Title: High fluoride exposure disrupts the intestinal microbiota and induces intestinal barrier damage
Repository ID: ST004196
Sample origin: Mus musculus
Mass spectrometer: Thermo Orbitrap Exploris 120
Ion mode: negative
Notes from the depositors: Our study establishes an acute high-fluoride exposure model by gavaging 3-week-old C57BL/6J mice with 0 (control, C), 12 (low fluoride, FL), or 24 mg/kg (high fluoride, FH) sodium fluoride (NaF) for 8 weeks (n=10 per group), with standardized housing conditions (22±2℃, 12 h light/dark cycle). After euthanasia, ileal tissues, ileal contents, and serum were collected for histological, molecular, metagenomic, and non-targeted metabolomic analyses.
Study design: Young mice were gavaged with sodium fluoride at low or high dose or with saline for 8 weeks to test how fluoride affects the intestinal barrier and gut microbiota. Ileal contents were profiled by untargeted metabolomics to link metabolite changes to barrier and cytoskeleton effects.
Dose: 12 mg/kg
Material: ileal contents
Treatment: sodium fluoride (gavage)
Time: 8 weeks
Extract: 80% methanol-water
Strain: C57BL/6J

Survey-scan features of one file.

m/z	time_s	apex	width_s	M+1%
521.2732	272	3.7e5	2	-
400.1790	272	3.5e5	4	-
496.2253	272	3.5e5	3	-
687.3311	272	1.4e6	6	43
500.7594	272	1.2e6	2	49
407.2791	272	9.0e5	3	20
621.3629	272	4.8e5	2	47
496.3203	272	3.6e5	3	-
625.3575	272	4.6e5	5	54
507.2223	273	1.6e6	3	35
527.2666	273	1.4e6	8	-
448.3058	273	1.3e6	2	26
348.1839	273	4.8e5	5	-
351.2167	273	1.2e6	5	20
363.2166	273	1.1e6	2	24
939.4947	273	4.0e5	3	-
775.8717	273	2.6e6	2	90
509.2390	273	1.1e6	2	-
596.1984	273	9.9e5	5	-
574.2523	273	6.8e5	3	58
449.2536	273	4.5e5	2	38
993.4795	273	3.9e5	2	68
331.2481	273	3.8e5	5	-
453.3431	273	2.0e6	2	27
985.4987	273	5.4e5	2	56
971.4844	273	4.0e5	1	-
489.3205	273	3.9e5	2	-
611.3775	273	3.8e5	5	-
403.2481	273	3.6e5	2	-
647.3422	274	2.0e6	3	39
327.2169	274	1.3e6	3	-
471.2418	274	6.8e5	10	-
489.2688	274	6.5e5	2	-
818.8910	274	5.0e5	2	78
547.7807	274	5.0e5	2	87
547.3261	274	4.4e5	2	-
511.3266	274	4.1e5	2	-
428.3012	274	6.8e5	1	-
260.1079	274	4.6e5	2	-
429.2121	274	4.4e5	5	-
461.2891	274	9.0e5	3	-
627.3728	274	6.4e5	5	-
285.2065	274	6.0e5	2	-
401.2174	274	4.4e5	3	-
540.3344	274	4.0e5	3	-
343.1751	275	3.1e6	2	19
647.3783	275	1.4e6	3	46
440.7297	275	9.5e5	2	32
323.1983	275	5.5e5	2	-
655.4037	275	5.1e5	2	-
639.3721	275	4.8e5	6	-
685.3148	275	4.8e5	3	-
995.5680	275	4.6e5	7	52
566.2746	275	1.4e6	13	-
234.8193	275	5.5e5	3	-
137.8915	275	3.8e5	3	-
124.8239	275	3.6e5	5	-
997.5837	275	3.0e6	10	56
425.1804	275	2.9e6	2	19
911.4980	275	2.1e6	2	43
109.7235	275	8.9e5	3	-
498.5817	275	7.7e5	3	-
387.1473	275	5.8e5	3	-
443.1006	275	3.7e5	2	-
124.5733	275	1.2e6	10	-
109.8362	275	7.4e5	1	-
124.5702	275	4.5e5	6	-
906.5735	275	3.6e5	3	-
600.2164	276	1.5e6	10	-
454.2890	276	1.1e6	3	-
623.3409	276	4.2e5	8	-
766.3603	276	3.8e5	3	-
766.8655	276	1.1e6	3	72
973.5003	276	4.1e5	3	-
109.7250	276	2.4e6	3	-
109.8364	276	1.2e6	1	-
311.1679	276	4.0e5	21	-
193.0349	276	3.8e5	6	-
104.6133	277	6.2e5	2	-
221.5863	277	4.0e5	5	-
475.1091	277	6.5e5	6	-
229.1442	277	4.6e5	2	-
481.3149	277	4.6e5	5	-
765.8580	277	3.5e5	3	-
315.6241	277	1.5e6	22	-
759.8768	277	9.3e5	3	66
538.2833	277	7.3e5	5	-
498.5685	277	6.6e5	4	-
497.9968	277	6.6e5	2	-
769.3765	277	1.8e6	4	-
927.4928	277	7.1e5	3	60
689.3204	277	4.3e5	6	-
177.0401	277	3.5e5	35	-
491.2631	278	1.9e6	3	29
537.2695	278	1.1e6	2	-
439.2683	278	7.9e5	2	-
682.2885	278	6.0e5	4	-
370.1677	278	4.0e5	6	-
393.2637	278	2.2e6	3	22
556.2943	278	1.0e6	3	-
377.1783	278	7.9e5	8	30
616.2223	278	3.6e5	4	-
316.6319	278	2.5e6	21	-
540.2999	278	1.6e6	4	32
129.0554	278	7.4e5	21	-
316.1254	278	5.6e5	13	-
509.3099	278	5.4e5	3	-
435.2849	278	4.6e5	2	-
570.3409	278	4.0e5	2	-
625.3575	278	3.6e5	3	-
528.2673	278	3.5e5	3	-
641.3522	279	7.7e5	2	-
463.3045	279	6.7e5	4	-
931.4521	279	4.7e5	3	-
977.6124	279	4.0e5	3	-
626.7888	279	3.9e5	3	-
659.3423	279	1.6e6	3	33
996.5298	279	6.2e5	2	-
465.3212	279	5.6e5	3	37
511.3267	279	5.5e5	4	-
545.7390	279	4.8e5	3	-
464.3002	279	4.7e5	7	-
697.3336	279	4.1e5	3	-
651.3717	279	4.0e5	4	-
341.1956	279	3.8e5	4	-
597.1624	279	3.6e5	3	-
478.3162	279	2.3e6	2	33
627.7997	279	1.8e6	3	71
761.2835	279	1.6e6	2	35
707.3622	279	1.1e6	2	30
73.4848	279	9.4e5	3	-
552.2997	279	8.2e5	5	-
73.5963	279	3.6e5	2	-
596.2417	279	6.2e5	6	-
469.2573	279	4.0e5	8	-
904.5598	280	2.0e6	2	63
499.7512	280	1.6e6	2	-
153.8682	280	7.9e5	3	-
441.2390	280	7.8e5	3	-
510.2883	280	7.3e5	6	-
370.2589	280	7.2e5	3	-
480.2764	280	7.1e5	4	29
155.8653	280	5.4e5	3	-
897.4835	280	5.0e5	3	-
442.3170	280	3.7e5	2	-
626.2611	280	3.5e5	4	-
199.8046	280	1.2e6	3	-
578.2461	280	8.4e5	5	-
813.5505	280	5.7e5	1	43
664.3693	280	4.7e5	3	-
197.8074	280	2.7e6	3	-
195.8104	280	2.2e6	3	-
500.7586	280	2.1e6	2	51
906.5726	280	1.6e6	3	65
407.2799	280	1.5e6	2	33
523.2344	280	7.8e5	4	38
553.2985	280	6.6e5	7	-
277.7696	280	6.5e5	3	-
279.7663	280	6.1e5	3	-
476.3005	280	4.7e5	2	-
492.7622	280	3.8e5	2	-
443.2565	280	3.7e5	1	-
353.2321	281	1.6e6	3	24
533.3030	281	6.9e5	8	-
525.2149	281	4.6e5	2	-
515.3045	281	4.5e5	2	-
411.2015	281	2.1e6	2	20
607.3458	281	1.2e6	3	-
517.3176	281	9.2e5	3	40
498.2118	281	7.5e5	6	-
925.5148	281	5.6e5	3	-
611.3792	281	4.4e5	2	-
557.2759	281	4.0e5	7	-
106.3901	281	1.0e6	1	-
466.2257	281	7.1e5	5	-
432.2209	281	4.9e5	19	-
971.5213	281	4.6e5	3	-
664.2471	281	4.0e5	2	-
963.4785	281	3.9e5	3	-
751.8611	282	5.9e5	3	73
647.3408	282	5.6e5	4	-
498.1852	282	4.1e5	2	-
595.2746	282	2.8e6	3	37
106.3905	282	1.2e6	1	-
974.4953	282	6.0e5	4	40
101.2787	282	5.8e5	2	-
467.2088	282	5.7e5	5	37
106.5019	282	5.5e5	2	-
608.3504	282	4.5e5	3	-
119.0347	282	3.7e5	62	-
454.3158	282	2.1e6	2	30
498.3633	282	7.5e5	3	-
744.8713	282	7.5e5	3	91
311.2221	282	1.3e6	3	-
499.3287	282	8.7e5	5	-
509.2555	282	4.2e5	4	-
499.3536	282	3.5e5	2	-
115.9204	283	2.4e6	18	-
913.3870	283	7.0e5	3	-
351.2165	283	6.6e5	4	-
